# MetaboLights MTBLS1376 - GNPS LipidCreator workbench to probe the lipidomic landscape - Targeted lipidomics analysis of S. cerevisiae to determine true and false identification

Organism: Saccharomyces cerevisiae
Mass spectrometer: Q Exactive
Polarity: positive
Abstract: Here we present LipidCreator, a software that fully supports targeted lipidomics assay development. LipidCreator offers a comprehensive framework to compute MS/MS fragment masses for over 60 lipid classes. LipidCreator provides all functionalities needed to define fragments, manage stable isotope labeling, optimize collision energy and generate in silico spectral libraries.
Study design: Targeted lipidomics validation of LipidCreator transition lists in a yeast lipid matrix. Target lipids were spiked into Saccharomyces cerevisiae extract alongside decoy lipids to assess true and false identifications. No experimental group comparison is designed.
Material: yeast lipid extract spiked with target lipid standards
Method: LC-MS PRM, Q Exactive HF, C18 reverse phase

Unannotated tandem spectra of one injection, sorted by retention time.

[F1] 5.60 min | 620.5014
m/z 211.958: 100 / 211.945: 71 / 184.073: 9 / 460.816: 8 / 86.046: 7 / 535.234: 7 / 406.749: 6

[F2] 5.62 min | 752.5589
m/z 262.907: 100 / 211.957: 92 / 360.884: 75 / 211.944: 17 / 458.767: 16 / 556.744: 6

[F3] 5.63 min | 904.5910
m/z 512.781: 100 / 414.803: 37 / 712.597: 19 / 478.718: 6 / 106.022: 6 / 64.906: 6 / 494.114: 6 / 332.243: 5 / 137.067: 5 / 563.064: 5 / 113.039: 5 / 163.157: 5 / 301.713: 5 / 76.943: 5

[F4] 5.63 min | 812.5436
m/z 211.956: 100 / 518.789: 34 / 211.944: 24 / 573.164: 5 / 236.169: 4 / 62.928: 4 / 184.073: 4 / 411.009: 4

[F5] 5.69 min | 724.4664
m/z 211.959: 100 / 211.946: 93 / 463.033: 8 / 184.073: 8 / 72.010: 8 / 52.988: 7 / 71.022: 6 / 50.999: 6

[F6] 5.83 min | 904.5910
m/z 512.780: 100 / 414.802: 41 / 712.745: 16 / 76.923: 5 / 314.958: 5 / 740.413: 5 / 552.926: 5 / 86.037: 5 / 102.050: 5 / 143.159: 5

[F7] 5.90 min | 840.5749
m/z 211.957: 100 / 211.944: 51 / 546.789: 24 / 644.763: 7 / 783.414: 6 / 308.796: 6 / 330.676: 5 / 147.915: 5 / 139.153: 5 / 119.914: 5 / 128.168: 4

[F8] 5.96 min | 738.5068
m/z 211.958: 100 / 211.945: 52 / 184.073: 11 / 648.314: 7 / 432.500: 6 / 68.046: 5

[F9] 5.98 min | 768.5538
m/z 211.956: 100 / 211.944: 63 / 376.849: 45 / 474.826: 32 / 211.936: 9 / 394.859: 8 / 752.008: 6 / 211.909: 6 / 130.115: 5 / 261.970: 5 / 147.834: 4 / 106.051: 4

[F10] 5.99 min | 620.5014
m/z 211.952: 100 / 211.963: 25 / 142.948: 20 / 211.927: 17 / 522.528: 5 / 327.738: 4 / 434.877: 4 / 165.851: 4 / 584.228: 4 / 95.886: 4

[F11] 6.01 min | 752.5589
m/z 262.907: 100 / 360.884: 95 / 211.947: 70 / 211.960: 36 / 211.920: 15 / 211.930: 10 / 184.074: 7 / 458.763: 5 / 556.746: 5

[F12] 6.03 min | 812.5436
m/z 211.949: 100 / 211.961: 55 / 518.790: 32 / 211.915: 8 / 424.211: 5 / 242.202: 5 / 159.884: 5 / 125.965: 5 / 151.146: 5 / 562.076: 4

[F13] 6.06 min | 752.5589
m/z 262.907: 100 / 360.884: 77 / 458.766: 13 / 556.742: 12 / 712.672: 10 / 184.074: 7

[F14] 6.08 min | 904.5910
m/z 512.779: 100 / 414.803: 34 / 712.583: 23 / 184.073: 12 / 429.883: 7 / 499.273: 7 / 123.937: 6 / 87.973: 6 / 494.856: 6 / 142.827: 6 / 339.709: 6

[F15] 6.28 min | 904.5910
m/z 211.947: 100 / 512.780: 46 / 414.802: 25 / 211.959: 21 / 184.073: 9 / 334.673: 5 / 633.343: 5 / 174.819: 4 / 565.087: 4 / 63.013: 4 / 303.226: 4 / 62.973: 4

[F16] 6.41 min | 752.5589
m/z 262.907: 100 / 211.951: 82 / 360.884: 65 / 59.050: 16 / 117.091: 10 / 458.767: 6 / 175.133: 5

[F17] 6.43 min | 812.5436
m/z 211.953: 100 / 211.941: 19 / 518.790: 17 / 184.073: 16 / 792.477: 5 / 306.135: 5 / 465.402: 5 / 737.550: 5 / 62.890: 5 / 87.124: 4 / 254.179: 4 / 633.154: 4 / 552.423: 4 / 58.078: 4 / 254.153: 4

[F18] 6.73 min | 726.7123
m/z 466.397: 100 / 465.393: 11 / 713.203: 11 / 361.010: 6 / 161.916: 6 / 564.258: 6 / 326.239: 5 / 114.858: 5 / 287.085: 5 / 532.626: 5 / 210.102: 5 / 97.075: 5 / 51.966: 5

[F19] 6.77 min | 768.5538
m/z 211.948: 100 / 376.849: 28 / 474.826: 18

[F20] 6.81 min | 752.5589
m/z 262.907: 100 / 211.952: 69 / 360.884: 66 / 211.939: 16 / 458.766: 5 / 556.742: 5

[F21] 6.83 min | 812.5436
m/z 211.945: 100 / 518.790: 45 / 211.958: 31 / 184.073: 21 / 58.086: 7 / 170.058: 7 / 81.040: 5 / 170.841: 5 / 676.400: 5 / 326.246: 5

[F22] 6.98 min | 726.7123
m/z 211.956: 100 / 211.943: 90 / 466.396: 13 / 628.463: 9 / 58.063: 7 / 397.093: 7 / 71.018: 7 / 154.163: 7 / 334.014: 7 / 620.264: 6 / 289.734: 6 / 309.830: 6 / 362.099: 6 / 192.866: 6 / 52.915: 6

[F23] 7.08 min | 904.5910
m/z 211.951: 100 / 512.780: 46 / 414.803: 24 / 211.938: 21 / 184.074: 18 / 368.769: 5 / 67.948: 5 / 494.527: 5 / 472.013: 5 / 725.628: 4 / 858.063: 4 / 483.913: 4 / 827.118: 4 / 150.023: 4

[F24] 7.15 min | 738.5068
m/z 211.952: 100 / 211.939: 34 / 575.889: 6 / 77.064: 6 / 288.815: 5

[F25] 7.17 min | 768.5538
m/z 211.949: 100 / 376.849: 20 / 474.824: 19 / 491.410: 15 / 585.449: 14 / 709.440: 7 / 515.974: 4 / 86.097: 4 / 478.971: 4

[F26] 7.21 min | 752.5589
m/z 262.907: 100 / 211.950: 80 / 360.883: 70 / 458.767: 12 / 556.742: 10

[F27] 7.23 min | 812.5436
m/z 211.954: 100 / 211.941: 71 / 518.790: 62 / 184.073: 40 / 170.057: 22 / 65.988: 6 / 724.074: 6 / 126.147: 6 / 695.908: 6 / 295.073: 6 / 764.122: 6 / 185.078: 6 / 222.990: 6 / 99.913: 5 / 175.040: 5

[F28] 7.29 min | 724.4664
m/z 211.949: 100 / 184.073: 97 / 464.446: 5 / 222.088: 4 / 264.268: 4

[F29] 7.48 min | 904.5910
m/z 211.949: 100 / 512.780: 39 / 184.073: 33 / 414.803: 13 / 552.914: 5 / 684.047: 4 / 517.748: 4

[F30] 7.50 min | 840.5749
m/z 211.947: 100 / 546.789: 44 / 644.762: 17 / 184.073: 16 / 528.776: 6

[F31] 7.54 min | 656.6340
m/z 211.941: 100 / 211.954: 63 / 499.431: 7 / 362.887: 7 / 71.014: 7 / 160.071: 7 / 125.895: 6 / 419.352: 6 / 56.029: 5

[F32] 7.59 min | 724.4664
m/z 184.073: 100 / 464.445: 12 / 222.089: 11 / 264.269: 5 / 59.074: 5 / 712.970: 5

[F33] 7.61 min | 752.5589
m/z 262.907: 100 / 211.947: 84 / 360.884: 63 / 458.767: 11 / 556.742: 6 / 547.363: 4

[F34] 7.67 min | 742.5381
m/z 211.948: 100 / 546.787: 45 / 528.778: 24

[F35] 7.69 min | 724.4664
m/z 264.269: 100 / 211.946: 91 / 626.498: 78 / 464.445: 58 / 184.073: 41 / 446.435: 37 / 434.436: 12 / 282.279: 4

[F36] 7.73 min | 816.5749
m/z 211.949: 100 / 184.074: 8 / 283.019: 8 / 665.079: 4 / 635.359: 4

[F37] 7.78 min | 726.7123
m/z 211.945: 100 / 628.506: 33 / 626.497: 19 / 211.958: 16 / 150.838: 5 / 580.908: 5 / 591.237: 5 / 100.908: 5 / 660.646: 4 / 70.968: 4 / 352.752: 4 / 315.104: 4

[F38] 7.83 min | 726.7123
m/z 628.506: 100 / 626.499: 50 / 464.448: 15 / 466.452: 14 / 465.450: 8 / 646.516: 7

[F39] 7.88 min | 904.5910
m/z 211.911: 100 / 211.944: 33 / 211.935: 27 / 211.953: 24 / 184.073: 21 / 211.962: 17 / 211.896: 16 / 211.924: 16 / 181.155: 5 / 151.912: 5 / 473.384: 5 / 119.085: 5 / 400.360: 5 / 894.827: 5 / 236.093: 5 / 121.120: 4 / 785.044: 4 / 177.812: 4

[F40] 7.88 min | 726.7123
m/z 628.505: 100 / 626.499: 49 / 464.446: 16 / 466.453: 15 / 465.450: 8 / 646.516: 6 / 484.463: 4 / 627.500: 4

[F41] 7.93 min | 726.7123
m/z 628.505: 100 / 626.499: 52 / 464.446: 15 / 466.453: 15 / 646.515: 7 / 627.503: 6 / 465.450: 5 / 484.463: 5 / 482.457: 4

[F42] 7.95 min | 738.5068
m/z 211.908: 100 / 211.942: 29 / 211.951: 27 / 211.932: 26 / 184.073: 18 / 211.960: 15 / 211.921: 14 / 456.345: 5 / 121.134: 4 / 211.970: 4 / 661.138: 4 / 711.205: 4

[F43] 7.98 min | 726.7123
m/z 628.505: 100 / 626.499: 50 / 464.446: 15 / 466.453: 12 / 465.450: 6 / 646.514: 5 / 484.463: 4 / 627.501: 4

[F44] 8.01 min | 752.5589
m/z 262.907: 100 / 211.947: 89 / 360.883: 74 / 211.920: 66 / 211.901: 56 / 211.936: 54 / 211.958: 45 / 285.023: 23 / 283.019: 13 / 211.972: 11 / 284.022: 9 / 395.851: 8 / 340.142: 7 / 316.797: 6 / 184.073: 6 / 277.161: 6 / 71.080: 6 / 221.122: 6

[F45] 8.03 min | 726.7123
m/z 628.506: 100 / 626.499: 48 / 464.446: 14 / 466.453: 13 / 713.213: 6 / 482.456: 5 / 484.463: 5 / 465.449: 5

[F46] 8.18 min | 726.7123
m/z 211.945: 100 / 211.911: 48 / 211.956: 40 / 211.933: 37 / 628.507: 13 / 70.917: 6 / 166.012: 5 / 211.976: 5 / 211.888: 5 / 150.817: 5 / 100.109: 5 / 126.040: 5 / 216.922: 5

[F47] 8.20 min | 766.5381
m/z 211.942: 100 / 211.953: 84 / 211.919: 45 / 211.899: 28 / 211.968: 11 / 371.759: 7 / 211.875: 6 / 96.103: 5 / 222.747: 5

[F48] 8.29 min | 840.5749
m/z 211.945: 100 / 546.788: 60 / 184.073: 40 / 211.956: 16 / 644.761: 9 / 528.778: 8 / 211.902: 6 / 470.453: 5 / 714.739: 4

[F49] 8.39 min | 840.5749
m/z 546.788: 100 / 184.073: 68 / 170.058: 28 / 712.462: 21 / 644.765: 12 / 72.081: 11 / 528.778: 10 / 266.867: 7 / 840.571: 7 / 383.242: 6 / 486.802: 6 / 88.863: 6 / 286.974: 6 / 733.859: 6 / 59.055: 6 / 629.324: 6 / 439.119: 5 / 472.893: 5

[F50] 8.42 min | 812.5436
m/z 211.947: 100 / 518.790: 33 / 383.242: 20 / 399.238: 19 / 184.073: 8 / 506.251: 7 / 353.233: 7 / 189.112: 6 / 352.152: 5 / 406.160: 4

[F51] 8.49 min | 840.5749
m/z 546.788: 100 / 184.074: 74 / 528.776: 12 / 840.571: 12 / 644.762: 11 / 170.057: 11 / 713.208: 10 / 626.750: 9 / 242.933: 8 / 581.004: 8 / 75.066: 7 / 644.492: 7 / 426.878: 7 / 713.144: 6 / 83.883: 6 / 137.941: 6 / 428.088: 6 / 308.262: 6

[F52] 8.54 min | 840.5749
m/z 184.073: 100 / 546.789: 56 / 712.449: 16 / 644.767: 15 / 528.779: 14 / 840.573: 9 / 626.755: 5 / 418.852: 4 / 322.112: 4 / 784.148: 4

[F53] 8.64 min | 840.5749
m/z 184.073: 100 / 546.788: 81 / 644.764: 24 / 713.279: 22 / 528.778: 16 / 840.574: 11 / 626.754: 8 / 301.154: 6 / 661.073: 6 / 421.681: 5 / 207.151: 5

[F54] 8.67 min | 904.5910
m/z 211.942: 100 / 512.780: 39 / 211.954: 37 / 414.804: 8 / 211.908: 5 / 744.139: 5 / 476.493: 5 / 310.125: 5 / 764.563: 5 / 418.904: 5 / 71.916: 4 / 121.134: 4 / 110.966: 4 / 401.279: 4 / 480.198: 4 / 112.978: 4 / 185.053: 4 / 102.897: 4

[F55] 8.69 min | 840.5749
m/z 211.941: 100 / 211.954: 77 / 546.788: 71 / 184.073: 65 / 644.764: 27 / 170.058: 12 / 528.779: 11 / 211.904: 8 / 72.081: 7 / 626.753: 7 / 283.332: 6 / 487.362: 5 / 71.036: 5 / 255.799: 5

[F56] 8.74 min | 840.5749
m/z 546.789: 100 / 184.074: 53 / 644.764: 26 / 528.777: 22 / 170.057: 17 / 712.871: 14 / 626.753: 8 / 578.023: 6 / 582.488: 6 / 168.185: 5 / 422.728: 5 / 348.875: 5 / 568.687: 5

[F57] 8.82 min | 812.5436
m/z 211.950: 100 / 211.938: 40 / 518.792: 31 / 184.074: 7 / 781.922: 5 / 644.094: 5 / 88.998: 5 / 650.338: 5 / 755.175: 5 / 710.696: 5

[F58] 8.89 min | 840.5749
m/z 546.789: 100 / 184.074: 40 / 644.764: 24 / 713.134: 24 / 528.777: 21 / 626.751: 7 / 471.776: 6 / 336.782: 6 / 475.132: 6 / 654.076: 5 / 83.950: 5 / 274.784: 5 / 84.972: 5

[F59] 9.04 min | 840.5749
m/z 546.788: 100 / 184.073: 45 / 644.764: 25 / 713.286: 25 / 528.777: 12 / 209.210: 7 / 115.934: 7 / 541.803: 6 / 292.053: 6 / 557.016: 6 / 652.527: 5 / 94.894: 5 / 73.876: 5 / 139.915: 5

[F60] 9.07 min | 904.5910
m/z 211.951: 100 / 211.938: 41 / 512.779: 31 / 699.104: 6 / 414.804: 6 / 676.117: 5 / 731.906: 5 / 124.975: 5 / 668.631: 5 / 77.987: 4

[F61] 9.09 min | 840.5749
m/z 211.940: 100 / 546.787: 62 / 184.073: 37 / 211.953: 29 / 644.762: 18 / 528.777: 17 / 831.406: 6 / 188.238: 5 / 215.885: 5 / 490.440: 5 / 102.936: 5 / 686.608: 4 / 212.221: 4 / 87.958: 4 / 324.188: 4 / 166.949: 4 / 672.610: 4

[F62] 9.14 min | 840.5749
m/z 546.789: 100 / 184.073: 43 / 528.777: 27 / 712.862: 24 / 644.764: 8 / 313.764: 7 / 558.916: 7 / 690.776: 6 / 790.542: 6 / 215.812: 6 / 469.445: 5 / 306.015: 5

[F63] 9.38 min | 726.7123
m/z 211.907: 100 / 211.948: 23 / 211.940: 23 / 211.931: 20 / 211.921: 17 / 211.958: 17 / 184.073: 7 / 211.966: 5 / 381.908: 4 / 153.110: 4 / 657.413: 4

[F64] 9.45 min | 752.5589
m/z 262.907: 100 / 360.883: 72 / 184.074: 39 / 522.459: 22 / 712.712: 21 / 458.767: 10 / 317.102: 6 / 576.982: 6 / 77.038: 6 / 172.801: 5

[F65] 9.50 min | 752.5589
m/z 262.907: 100 / 360.884: 67 / 184.074: 45 / 712.590: 21 / 556.736: 6 / 74.877: 5 / 489.219: 5 / 137.927: 5 / 77.966: 5 / 170.904: 5

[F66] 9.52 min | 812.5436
m/z 753.468: 100 / 629.476: 47 / 812.542: 36 / 86.097: 14 / 712.946: 7 / 518.793: 4

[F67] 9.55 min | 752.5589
m/z 262.907: 100 / 360.884: 73 / 184.073: 31 / 712.479: 8 / 556.744: 5 / 450.959: 5 / 401.737: 4 / 170.178: 4 / 161.201: 4 / 406.661: 4 / 228.912: 4

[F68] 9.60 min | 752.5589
m/z 211.907: 100 / 262.907: 55 / 184.073: 40 / 360.883: 27 / 211.948: 23 / 211.939: 23 / 211.930: 17 / 211.920: 16 / 211.957: 15 / 211.965: 7 / 68.050: 4 / 371.821: 4 / 81.043: 4 / 451.854: 4 / 610.348: 4 / 607.289: 4 / 223.277: 4

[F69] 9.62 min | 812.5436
m/z 211.906: 100 / 753.468: 37 / 211.937: 18 / 211.928: 17 / 211.946: 16 / 629.475: 14 / 211.954: 8 / 812.542: 8 / 184.074: 6 / 211.971: 4

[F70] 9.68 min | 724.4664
m/z 211.913: 100 / 211.898: 43 / 637.381: 30 / 211.923: 25 / 211.940: 19 / 211.932: 17 / 211.949: 16 / 211.957: 15 / 71.063: 7 / 211.966: 6 / 452.131: 6 / 68.008: 5 / 227.019: 5 / 278.219: 5 / 164.810: 5 / 227.144: 4 / 349.123: 4 / 54.946: 4

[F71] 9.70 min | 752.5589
m/z 262.907: 100 / 360.884: 77 / 184.073: 45 / 712.640: 21 / 64.950: 7 / 458.769: 7 / 221.153: 6 / 369.396: 6 / 192.216: 6 / 658.663: 6 / 128.102: 6 / 64.896: 5

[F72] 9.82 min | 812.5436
m/z 266.004: 100 / 518.792: 18 / 547.473: 17 / 712.840: 8 / 184.074: 6 / 297.878: 5 / 172.795: 4 / 653.272: 4 / 550.341: 4

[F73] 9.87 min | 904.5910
m/z 211.912: 100 / 211.946: 42 / 211.936: 38 / 211.955: 31 / 211.896: 30 / 211.925: 29 / 512.779: 7 / 81.118: 6 / 211.885: 6 / 211.966: 6 / 679.278: 6 / 98.951: 6 / 267.121: 6 / 826.478: 6 / 74.087: 5 / 63.992: 5 / 142.155: 5

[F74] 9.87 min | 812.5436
m/z 266.003: 100 / 547.472: 18 / 712.679: 15 / 518.790: 8 / 733.723: 4
